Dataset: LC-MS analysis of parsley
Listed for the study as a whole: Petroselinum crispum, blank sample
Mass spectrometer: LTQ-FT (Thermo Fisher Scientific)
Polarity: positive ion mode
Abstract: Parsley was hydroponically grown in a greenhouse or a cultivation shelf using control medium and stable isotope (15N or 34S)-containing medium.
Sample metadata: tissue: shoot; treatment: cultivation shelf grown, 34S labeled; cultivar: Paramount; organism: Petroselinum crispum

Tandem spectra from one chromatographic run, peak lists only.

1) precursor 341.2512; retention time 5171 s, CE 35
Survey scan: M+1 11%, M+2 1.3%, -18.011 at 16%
peak_mz               Relative intensity
===========================================
323.2970              100
313.3288              2
305.2746              4
299.2389              3
259.1942              2
247.1902              6
245.2311              4
205.2230              2
187.0726              3
183.0412              2
173.0292              2
151.0963              2
149.0456              2
142.9339              2
135.1169              5
120.9944              5
109.0730              2
107.0512              2

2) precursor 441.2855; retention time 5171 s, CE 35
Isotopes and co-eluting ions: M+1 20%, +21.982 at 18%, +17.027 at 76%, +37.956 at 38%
peak_mz               Relative intensity
===========================================
431.8600              26
423.4661              20
419.2835              17
405.2532              18
395.3058              100
394.2897              11
386.0456              35
381.2791              9
379.1137              15
377.3053              42
369.2185              14
367.3579              24
339.0611              38
302.1841              11
265.2292              11
235.0295              9
163.1037              12
134.9237              8

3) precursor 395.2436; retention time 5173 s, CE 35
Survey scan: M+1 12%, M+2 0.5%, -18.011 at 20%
peak_mz               Relative intensity
===========================================
377.3362              100
359.3193              58
349.3536              5
348.4206              9
341.2870              20
323.3076              4
317.3565              6
313.3648              5
293.2853              5
279.2432              3
275.2162              7
257.1579              3
255.2294              7
251.2229              3
233.1234              8
231.2210              11
213.2568              5
147.1007              10

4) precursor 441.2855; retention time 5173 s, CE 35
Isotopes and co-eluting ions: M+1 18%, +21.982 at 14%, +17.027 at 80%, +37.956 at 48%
peak_mz               Relative intensity
===========================================
426.4461              7
423.2199              61
397.8964              15
395.3665              100
392.4438              6
385.9333              14
377.1962              7
367.8808              27
356.7379              7
331.2440              6
305.3280              6
302.2524              13
291.2982              6
277.3195              5
269.2710              9
249.2757              5
235.2590              4
231.0849              5

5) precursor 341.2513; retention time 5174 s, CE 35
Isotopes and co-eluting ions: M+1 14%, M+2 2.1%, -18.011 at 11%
peak_mz               Relative intensity
===========================================
323.3611              100
313.3484              2
305.3196              4
299.3118              3
295.2987              3
259.2465              2
247.2952              8
245.2262              3
187.0540              3
173.0531              2
168.9437              2
160.9770              2
157.1105              2
151.1160              2
149.1049              3
135.0333              4
121.0081              3
108.9126              2

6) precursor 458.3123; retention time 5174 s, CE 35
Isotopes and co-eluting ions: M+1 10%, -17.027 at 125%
peak_mz               Relative intensity
===========================================
440.3254              42
439.4835              17
409.2271              11
405.4125              10
402.6683              33
395.2744              100
386.3223              28
384.4233              23
377.2887              73
374.0823              21
364.4150              7
363.3577              8
359.3187              57
342.3915              24
341.4211              12
339.1364              8
273.0908              15
219.1848              12

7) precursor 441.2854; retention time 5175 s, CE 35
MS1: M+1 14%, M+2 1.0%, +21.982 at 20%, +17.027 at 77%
peak_mz               Relative intensity
===========================================
423.2975              48
422.2351              12
398.1458              10
395.3366              100
387.3117              6
385.8018              10
381.2862              5
377.1684              24
367.7358              37
365.3108              5
360.4227              4
359.2542              41
349.4008              4
287.2861              5
277.9389              8
269.1818              4
215.1745              5
204.8226              9

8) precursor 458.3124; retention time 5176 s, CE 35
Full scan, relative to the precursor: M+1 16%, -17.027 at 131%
peak_mz               Relative intensity
===========================================
448.7383              19
441.2430              19
440.3235              84
427.3968              8
402.3425              8
400.2336              10
395.3490              95
384.4044              10
377.3698              100
372.8482              11
368.3367              6
359.2784              95
351.3629              7
341.4240              8
323.1163              10
268.2952              9
233.1600              13
214.9908              6

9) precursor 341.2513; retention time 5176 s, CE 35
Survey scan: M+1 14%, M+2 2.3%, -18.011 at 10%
peak_mz               Relative intensity
===========================================
323.2974              100
313.3038              2
305.2865              5
299.1995              3
295.2289              2
259.1480              3
247.2872              7
245.3029              4
243.2843              2
197.1540              1
173.0889              2
169.0190              1
158.9924              1
156.9917              3
149.0541              2
135.0325              3
121.0603              3
106.9973              2

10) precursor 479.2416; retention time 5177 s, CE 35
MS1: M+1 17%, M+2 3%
peak_mz               Relative intensity
===========================================
470.0002              15
461.5281              100
460.4498              26
448.3114              17
443.0691              9
436.2320              20
419.2935              22
418.6790              11
387.0251              27
363.4012              10
359.3839              12
338.3449              10
337.2781              22
298.7961              8
289.3111              30
286.9981              7
274.8743              14
162.9603              10

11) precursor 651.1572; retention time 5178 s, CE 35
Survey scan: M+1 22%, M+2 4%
peak_mz               Relative intensity
===========================================
633.2062              3
565.2260              7
519.2324              69
501.2439              1
475.3100              3
433.1623              4
403.2399              2
271.0812              100

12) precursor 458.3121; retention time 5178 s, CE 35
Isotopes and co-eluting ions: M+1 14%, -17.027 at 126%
peak_mz               Relative intensity
===========================================
448.7174              14
440.1823              49
429.9507              16
419.7468              10
411.7682              20
398.2915              10
395.3146              72
391.3159              11
384.1374              15
377.2301              100
368.2631              8
358.9295              43
341.2789              10
324.2560              10
323.3307              15
232.8802              9
208.8176              17
193.1066              10

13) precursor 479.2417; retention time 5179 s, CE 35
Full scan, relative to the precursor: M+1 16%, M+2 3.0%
peak_mz               Relative intensity
===========================================
461.5641              58
460.4855              89
441.0120              58
433.2879              29
423.7768              35
422.2395              39
419.3852              71
417.4261              29
407.4254              29
401.1461              32
345.2569              52
321.2850              50
289.3384              100
288.2979              34
277.3405              31
271.0518              29
255.8830              31
215.9709              34

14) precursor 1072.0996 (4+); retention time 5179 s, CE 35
peak_mz               Relative intensity
===========================================
1961.0240             8
1547.1974             7
1324.2452             7
1322.2240             43
1293.7878             14
1292.8987             65
1259.8630             12
1248.7175             10
1236.5469             9
1235.9120             27
1234.8049             100
1107.7213             9
910.1323              8
909.4645              95
785.1221              7
722.4262              7
508.4384              17
409.2585              15

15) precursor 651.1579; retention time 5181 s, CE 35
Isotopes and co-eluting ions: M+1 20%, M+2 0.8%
peak_mz               Relative intensity
===========================================
633.4628              2
632.5434              2
565.0951              7
519.1782              67
501.1613              1
475.1581              3
433.1392              4
403.1938              3
271.1745              100

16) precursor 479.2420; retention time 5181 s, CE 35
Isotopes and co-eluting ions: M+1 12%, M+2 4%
peak_mz               Relative intensity
===========================================
469.2713              38
463.4661              17
461.3694              100
460.4188              47
449.1584              17
443.7810              23
443.1744              59
433.1374              18
419.2809              83
352.1814              21
337.3975              47
317.6588              18
311.1055              17
306.3797              21
305.0824              17
289.2813              51
262.9918              17
251.0897              21

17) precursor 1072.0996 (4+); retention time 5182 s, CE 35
peak_mz               Relative intensity
===========================================
1960.9973             12
1818.3977             13
1301.1979             24
1293.0898             100
1259.8436             45
1236.3356             39
1235.6918             28
1234.9927             99
1226.3755             20
1171.6483             18
910.1702              21
909.4971              91
908.3812              25
845.5466              13
843.3822              32
778.9051              33
508.4936              12
409.2325              19

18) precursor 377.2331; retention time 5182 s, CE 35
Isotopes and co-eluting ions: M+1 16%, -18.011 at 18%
peak_mz               Relative intensity
===========================================
367.9190              9
360.2480              4
359.2601              100
349.4068              4
341.2651              44
331.0847              8
323.3518              18
317.2291              9
305.2614              8
299.2883              5
287.2179              9
275.2481              7
273.0783              5
257.2401              11
251.0954              6
237.0360              4
231.0808              9
213.1594              6

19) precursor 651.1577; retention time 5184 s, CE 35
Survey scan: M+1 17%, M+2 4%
peak_mz               Relative intensity
===========================================
633.3372              4
632.4161              2
565.1231              5
519.1065              66
475.1412              2
433.1844              4
373.2628              1
271.1583              100

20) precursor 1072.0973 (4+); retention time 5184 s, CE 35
peak_mz               Relative intensity
===========================================
1662.1394             6
1370.9990             6
1365.5400             11
1322.1738             20
1293.2856             53
1260.6670             9
1260.0151             10
1249.6860             7
1248.9355             7
1236.4434             11
1235.0968             100
1030.8589             6
910.1954              21
909.5225              63
908.8348              14
900.8749              8
778.8751              13
409.4047              17

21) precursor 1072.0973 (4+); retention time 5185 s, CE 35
peak_mz               Relative intensity
===========================================
1684.7875             18
1655.3840             17
1636.1188             19
1300.8491             22
1292.7292             100
1236.4041             30
1234.5029             15
1225.4036             28
941.6038              14
909.2449              54
861.8363              14
852.0803              32
844.1871              32
843.2635              18
819.0637              24
805.9091              25
778.8741              16
615.3774              18

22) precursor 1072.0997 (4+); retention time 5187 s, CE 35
peak_mz               Relative intensity
===========================================
1819.1204             7
1690.7385             7
1322.1481             12
1293.2889             74
1260.7554             11
1259.9132             15
1236.9615             10
1236.0967             16
1234.9446             100
1222.1895             7
1108.3894             9
964.5240              12
909.7191              77
909.0986              23
846.2062              11
845.3469              38
843.0138              8
409.4140              17

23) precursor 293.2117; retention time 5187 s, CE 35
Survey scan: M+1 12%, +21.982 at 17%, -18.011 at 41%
peak_mz               Relative intensity
===========================================
275.2603              100
265.2911              2
257.0493              6
251.2450              2
247.1772              3
237.1363              2
235.1404              2
233.1356              1
219.1850              14
209.1377              2
203.2596              2
193.1723              2
172.9894              1
163.1104              2
161.0749              2
159.1441              2
149.0801              6
125.0533              1

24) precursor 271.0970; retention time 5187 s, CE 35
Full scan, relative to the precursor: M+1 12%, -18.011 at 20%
peak_mz               Relative intensity
===========================================
252.9500              2
203.0064              100

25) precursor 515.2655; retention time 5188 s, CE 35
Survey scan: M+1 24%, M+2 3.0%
peak_mz               Relative intensity
===========================================
498.3998              10
497.3245              100
485.2408              11
479.4832              14
471.4578              14
468.0037              7
459.1692              11
457.2281              11
455.4741              7
433.0744              10
389.0441              22
387.0878              7
385.2526              20
383.1397              24
361.1888              7
360.3847              11
323.2762              7
181.0896              8

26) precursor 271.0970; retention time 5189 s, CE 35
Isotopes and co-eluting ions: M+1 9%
peak_mz               Relative intensity
===========================================
203.0009              100

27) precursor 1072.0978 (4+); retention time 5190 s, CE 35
peak_mz               Relative intensity
===========================================
1754.1447             15
1365.1541             19
1322.1327             12
1293.3564             24
1292.4797             40
1249.1591             16
1234.8840             100
1192.5262             17
1169.7236             16
1035.4424             12
1025.0825             17
955.6810              17
909.4850              56
908.5771              35
845.4611              18
779.0746              20
579.7509              13
409.2299              27

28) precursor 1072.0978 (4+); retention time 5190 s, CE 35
peak_mz               Relative intensity
===========================================
1322.8954             10
1322.2009             11
1302.3999             7
1301.5880             21
1293.6508             23
1292.9619             38
1260.5978             14
1259.8384             18
1236.4341             16
1235.0925             100
1234.3993             13
1226.9583             12
910.4489              8
909.4679              96
845.5216              12
843.0343              23
508.5716              10
409.3011              21

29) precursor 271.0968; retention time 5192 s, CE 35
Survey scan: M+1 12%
peak_mz               Relative intensity
===========================================
202.9948              100

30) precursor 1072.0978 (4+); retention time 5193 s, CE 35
peak_mz               Relative intensity
===========================================
1370.7788             10
1365.1898             15
1301.5481             11
1292.7626             35
1236.1709             10
1234.8070             17
1225.6396             17
1209.0459             10
1147.8748             10
1116.5198             11
1107.3002             9
1053.1025             10
937.7124              11
909.1956              100
845.4392              22
843.9387              15
779.4330              20
768.3505              22

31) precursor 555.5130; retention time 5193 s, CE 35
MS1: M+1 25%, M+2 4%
peak_mz               Relative intensity
===========================================
537.5598              100
519.6303              7
420.4174              1
391.4556              1
357.6894              2
339.3298              1
317.2147              1
299.2540              2

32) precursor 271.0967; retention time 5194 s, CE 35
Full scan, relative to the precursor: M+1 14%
peak_mz               Relative intensity
===========================================
204.0135              100
203.0220              100

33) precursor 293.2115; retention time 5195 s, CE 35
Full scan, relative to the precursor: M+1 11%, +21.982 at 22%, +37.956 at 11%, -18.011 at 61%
peak_mz               Relative intensity
===========================================
275.1929              100
265.2056              2
257.1457              6
251.3035              3
239.0743              2
235.1541              1
219.1727              5
203.0971              2
171.0620              5
169.0625              2
148.9806              2
124.9446              1

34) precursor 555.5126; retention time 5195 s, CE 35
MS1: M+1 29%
peak_mz               Relative intensity
===========================================
546.3344              1
537.6631              100
536.8658              11
521.6061              3
520.7234              1
519.5782              9
487.4598              1
419.7856              2
393.3160              1
281.1903              3
263.2365              1
257.2788              1

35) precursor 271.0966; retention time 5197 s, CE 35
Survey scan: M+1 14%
peak_mz               Relative intensity
===========================================
215.1150              1
204.0293              65
203.0175              100

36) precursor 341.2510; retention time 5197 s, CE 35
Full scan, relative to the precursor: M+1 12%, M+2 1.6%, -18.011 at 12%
peak_mz               Relative intensity
===========================================
323.3514              100
305.3162              4
299.2798              2
259.2939              1
247.2899              10
245.2334              5
223.0461              1
205.2612              2
187.1801              1
183.1436              1
173.0329              2
165.1349              1
157.0447              2
151.0030              1
149.1142              2
143.0313              1
135.0740              4
121.0654              6

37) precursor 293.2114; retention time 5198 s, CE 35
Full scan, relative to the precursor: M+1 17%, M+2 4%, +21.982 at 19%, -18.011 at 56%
peak_mz               Relative intensity
===========================================
275.1780              100
265.2148              1
257.2000              4
237.2428              2
235.2788              1
229.2361              1
219.1530              2
171.0587              8
169.0725              2
161.0127              1
159.0180              1
150.8152              1
148.9791              1
132.9966              1
123.0039              2

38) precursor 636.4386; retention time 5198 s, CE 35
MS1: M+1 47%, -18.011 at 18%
peak_mz               Relative intensity
===========================================
619.3348              12
618.4363              100
613.5418              7
600.4263              61
582.8746              13
520.5217              12
506.1630              8
501.1390              33
500.4335              56
481.4824              8
476.2552              11
453.7178              7
445.6763              8
420.3009              11
393.6716              12
312.2457              9
235.1953              13
234.1138              11

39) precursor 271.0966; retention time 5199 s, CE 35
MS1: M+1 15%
peak_mz               Relative intensity
===========================================
215.0585              2
204.0680              52
202.9939              100

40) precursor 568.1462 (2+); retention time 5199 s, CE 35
peak_mz               Relative intensity
===========================================
797.0805              38
796.1410              19
794.9877              2
729.1122              7
728.0301              2
550.2963              1
549.4559              2
533.7907              44
499.6620              5
432.8850              100
407.3867              2
399.5783              2
398.9221              55
373.3502              1
364.9213              29
330.9132              29
271.1208              10
203.0677              22

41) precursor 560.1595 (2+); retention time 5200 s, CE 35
peak_mz               Relative intensity
===========================================
781.0805              7
713.2079              2
541.2722              2
526.1657              100
492.0974              29
458.0724              5
433.6827              5
425.7289              3
425.0153              25
399.7117              3
391.6526              2
391.0446              15
365.7161              2
357.0480              10
331.8656              2
323.1324              10
271.0694              3
203.0559              4

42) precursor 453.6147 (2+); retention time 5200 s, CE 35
peak_mz               Relative intensity
===========================================
438.1120              4
435.4371              20
432.6781              6
430.1841              7
429.5744              9
426.1788              4
419.3154              6
412.0367              100
407.5174              6
396.5616              4
369.2202              3
354.8480              5
353.1842              3
327.6017              4
261.2700              3
256.3811              4
217.3750              3
197.0981              3

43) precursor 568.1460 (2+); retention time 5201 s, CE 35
peak_mz               Relative intensity
===========================================
797.1575              34
796.2452              25
795.1069              4
729.0995              6
728.1170              3
549.3631              2
533.7634              46
499.6945              9
453.2551              2
441.2078              2
432.8915              100
398.8807              66
364.9959              27
364.3780              7
331.0278              32
272.1141              2
271.0250              11
203.0538              19

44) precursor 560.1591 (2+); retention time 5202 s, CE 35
peak_mz               Relative intensity
===========================================
781.0880              7
713.1448              3
526.2073              100
492.1772              26
458.0159              4
433.8264              6
425.1907              22
424.0320              1
399.4952              3
391.1780              18
365.7835              2
357.6553              1
357.0311              9
331.5642              3
323.7315              1
323.0952              9
271.1365              3
203.0150              3

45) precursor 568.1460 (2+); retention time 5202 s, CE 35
peak_mz               Relative intensity
===========================================
798.0955              13
797.0082              40
795.9559              15
729.0228              8
727.9932              3
534.5941              10
533.8015              48
500.2458              3
499.4954              4
433.6104              20
432.9720              100
399.0582              70
365.6352              7
364.9241              32
331.6948              6
331.0421              29
271.0836              15
203.0506              22

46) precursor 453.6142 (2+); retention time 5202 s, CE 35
peak_mz               Relative intensity
===========================================
523.2679              4
436.4901              15
435.3673              37
429.9302              9
418.7293              6
414.1168              7
413.2383              13
412.0601              100
408.2972              4
395.3640              10
357.2673              3
326.2265              5
322.3081              3
273.0281              6
236.9539              3
221.2457              5
199.0486              4

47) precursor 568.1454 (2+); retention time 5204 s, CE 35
peak_mz               Relative intensity
===========================================
797.0624              54
796.1334              34
794.9720              5
729.0433              12
728.0303              4
661.1469              3
533.7459              67
500.1257              4
499.4887              10
433.0153              100
432.3876              35
419.1949              2
398.8743              87
365.0891              34
364.2901              9
330.9537              44
271.0704              19
203.0843              33

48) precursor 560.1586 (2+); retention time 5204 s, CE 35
peak_mz               Relative intensity
===========================================
781.0880              7
713.1181              3
526.0773              100
492.7311              3
492.0290              24
457.8947              4
433.5610              4
425.1869              24
400.2886              3
399.4976              4
391.6218              2
390.9932              14
365.5970              2
357.0305              11
331.6298              2
323.0786              8
271.0817              2
203.0522              4

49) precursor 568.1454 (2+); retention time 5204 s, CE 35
peak_mz               Relative intensity
===========================================
798.0264              13
797.0446              43
796.0728              15
730.0566              2
729.0698              7
728.0341              3
534.1752              31
533.5014              23
500.3363              3
499.5871              5
433.2082              100
432.6065              23
399.0988              68
365.0862              40
331.7187              6
331.0696              26
271.0723              14
203.0351              19

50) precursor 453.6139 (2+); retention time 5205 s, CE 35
peak_mz               Relative intensity
===========================================
436.5023              9
435.4294              6
429.5468              24
412.0032              100
410.0260              7
391.8188              7
379.2857              10
369.3784              8
340.1738              8
327.4550              7
322.2578              6
313.1038              9
299.5252              7
296.1776              8
291.1608              6
261.1391              13
169.8282              6
135.0539              5

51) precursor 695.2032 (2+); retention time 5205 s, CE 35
peak_mz               Relative intensity
===========================================
676.5419              2
664.5279              1
663.4116              19
607.5245              2
560.0828              100

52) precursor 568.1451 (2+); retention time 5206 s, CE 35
peak_mz               Relative intensity
===========================================
798.1185              10
797.0644              31
796.1564              16
728.9897              7
728.0038              2
534.2854              30
533.5179              18
499.7586              6
453.2828              2
433.0854              100
399.6977              10
398.9651              53
365.6210              5
364.9867              27
331.7456              4
331.0903              26
271.0403              11
203.0715              18

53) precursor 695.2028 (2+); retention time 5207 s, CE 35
peak_mz               Relative intensity
===========================================
677.3860              2
676.4782              1
663.3418              17
607.2374              1
560.0849              100
525.9764              2

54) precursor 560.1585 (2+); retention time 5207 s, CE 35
peak_mz               Relative intensity
===========================================
782.1885              3
781.1180              6
526.1580              100
492.3058              22
491.6089              3
458.0350              2
433.8311              5
425.6988              5
425.0347              18
400.2603              2
399.5645              3
391.1863              17
365.7285              2
357.1318              8
331.6410              2
323.3257              7
271.0903              2
203.0247              4

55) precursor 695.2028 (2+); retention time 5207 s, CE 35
peak_mz               Relative intensity
===========================================
664.4991              1
560.0969              100
526.0341              1

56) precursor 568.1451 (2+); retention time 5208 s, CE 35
peak_mz               Relative intensity
===========================================
799.0400              4
798.0579              14
796.9260              35
729.9759              3
729.0305              5
597.9888              1
534.8583              10
534.0231              26
500.1756              3
453.3752              1
433.2625              100
399.7099              15
399.0160              42
365.1622              29
331.2289              22
271.0314              9
204.1095              2
203.0146              16

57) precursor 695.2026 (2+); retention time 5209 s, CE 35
peak_mz               Relative intensity
===========================================
676.3624              2
664.1871              1
663.3908              18
597.7881              1
560.0670              100
526.2464              2
425.1338              2

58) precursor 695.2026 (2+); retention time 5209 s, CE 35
peak_mz               Relative intensity
===========================================
664.4657              1
560.0868              100
526.1802              2

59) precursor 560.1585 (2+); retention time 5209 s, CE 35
peak_mz               Relative intensity
===========================================
782.1641              2
781.0841              6
713.0823              2
526.2015              100
492.1900              24
458.2321              4
434.0173              6
425.2313              21
424.4614              2
400.3174              3
399.5670              2
391.1853              16
365.7730              3
357.1641              9
331.7621              2
323.2572              6
271.0197              3
202.9948              4

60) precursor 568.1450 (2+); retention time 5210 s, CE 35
peak_mz               Relative intensity
===========================================
798.9615              4
798.0652              14
797.0719              32
796.3707              6
730.1078              3
728.9963              6
534.8022              12
534.0095              27
500.1985              2
433.3283              100
432.6766              5
400.0790              2
399.1597              56
365.7357              10
365.0049              22
331.2165              22
271.0804              10
203.1160              19

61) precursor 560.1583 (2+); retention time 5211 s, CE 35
peak_mz               Relative intensity
===========================================
782.1159              2
781.0981              6
713.0595              2
527.2325              1
526.1752              100
492.2230              26
458.2303              3
434.7122              2
433.9362              4
425.1674              22
399.7827              4
391.1839              17
365.7919              3
357.1653              9
331.6828              2
323.2246              7
271.0883              3
202.9838              3

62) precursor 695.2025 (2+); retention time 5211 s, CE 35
peak_mz               Relative intensity
===========================================
664.3972              1
560.7026              3
560.0688              100
526.0372              2

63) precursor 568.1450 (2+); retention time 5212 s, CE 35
peak_mz               Relative intensity
===========================================
799.0027              3
798.0637              14
797.0494              32
796.2616              5
730.0416              3
728.9235              7
535.0627              4
534.1712              32
500.9759              2
499.9885              2
434.1907              3
433.1413              100
399.1577              53
365.1579              29
331.2043              21
271.0359              11
204.0583              2
203.0066              17

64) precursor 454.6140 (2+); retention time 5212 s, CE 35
peak_mz               Relative intensity
===========================================
437.4890              14
436.3338              37
434.1819              20
425.9189              4
421.5517              4
420.1903              31
413.0873              100
410.6949              9
409.3792              10
408.2234              20
399.5135              5
394.0992              4
386.8750              7
386.1080              7
342.2570              3
334.0219              5
313.6327              17
188.9993              5

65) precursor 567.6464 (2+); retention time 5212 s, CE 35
peak_mz               Relative intensity
===========================================
797.1149              19
796.0430              59
795.1352              16
729.1469              5
728.0258              11
533.5634              100
499.4456              21
465.4774              4
433.0090              29
432.2637              75
399.1297              14
398.3485              55
364.9824              9
364.2953              27
331.2119              8
330.4828              26
271.0461              20
202.9967              33

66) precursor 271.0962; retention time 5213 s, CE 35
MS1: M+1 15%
peak_mz               Relative intensity
===========================================
203.0008              100

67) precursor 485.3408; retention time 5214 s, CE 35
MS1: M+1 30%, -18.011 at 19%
peak_mz               Relative intensity
===========================================
467.5381              100
466.7771              17
457.4867              71
441.3698              15
401.4860              24
387.4403              48
383.3222              24
373.3294              22
369.3477              16
359.2432              49
357.3418              19
345.3895              16
343.2522              49
341.4005              19
271.2311              16
261.1748              18
259.0504              19
232.9513              22

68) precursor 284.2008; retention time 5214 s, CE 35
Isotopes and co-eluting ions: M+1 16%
peak_mz               Relative intensity
===========================================
284.2016              11
266.3097              11
256.2679              54
254.2124              8
242.2253              9
200.0596              22
199.1241              13
198.1225              5
186.0858              17
185.0297              7
184.0357              4
172.1154              7
170.0817              6
168.0800              7
158.0263              11
156.9908              100
156.0215              35
130.0354              22

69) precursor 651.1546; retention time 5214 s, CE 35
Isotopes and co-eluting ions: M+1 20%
peak_mz               Relative intensity
===========================================
633.2937              2
632.3443              2
565.1452              6
519.1508              75
501.2513              3
475.2482              3
433.2025              5
403.2125              2
271.0660              100

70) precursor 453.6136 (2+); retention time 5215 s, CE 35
peak_mz               Relative intensity
===========================================
444.8648              98
439.6570              46
435.3572              83
430.2797              41
429.6237              38
413.0820              68
408.2921              98
399.3554              45
395.2515              44
368.9819              100
357.9799              59
327.4075              62
318.7176              43
291.1853              41
278.0350              49
271.2682              57
245.1786              61
161.3032              43

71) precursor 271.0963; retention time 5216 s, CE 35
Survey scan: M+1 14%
peak_mz               Relative intensity
===========================================
202.9996              100

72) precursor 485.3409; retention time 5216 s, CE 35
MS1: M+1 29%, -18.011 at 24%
peak_mz               Relative intensity
===========================================
467.4783              100
457.4286              41
401.4401              23
387.3450              33
386.3695              17
373.4244              15
369.2875              20
359.3277              44
357.2875              19
345.3000              15
343.3308              39
341.3659              17
319.2781              12
315.2974              14
275.2215              14
259.2876              13
257.0084              13
231.1002              14

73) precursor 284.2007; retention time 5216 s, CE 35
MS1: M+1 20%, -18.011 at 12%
peak_mz               Relative intensity
===========================================
266.2168              11
256.1813              57
254.2199              8
242.1691              7
200.1520              21
199.0973              11
198.0509              5
186.1453              16
185.0978              7
184.0835              5
172.0700              7
170.0509              6
168.0959              7
158.0450              11
157.0243              100
156.0820              37
129.9242              27
122.0713              5

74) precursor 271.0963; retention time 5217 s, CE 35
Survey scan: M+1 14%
peak_mz               Relative intensity
===========================================
202.9828              100
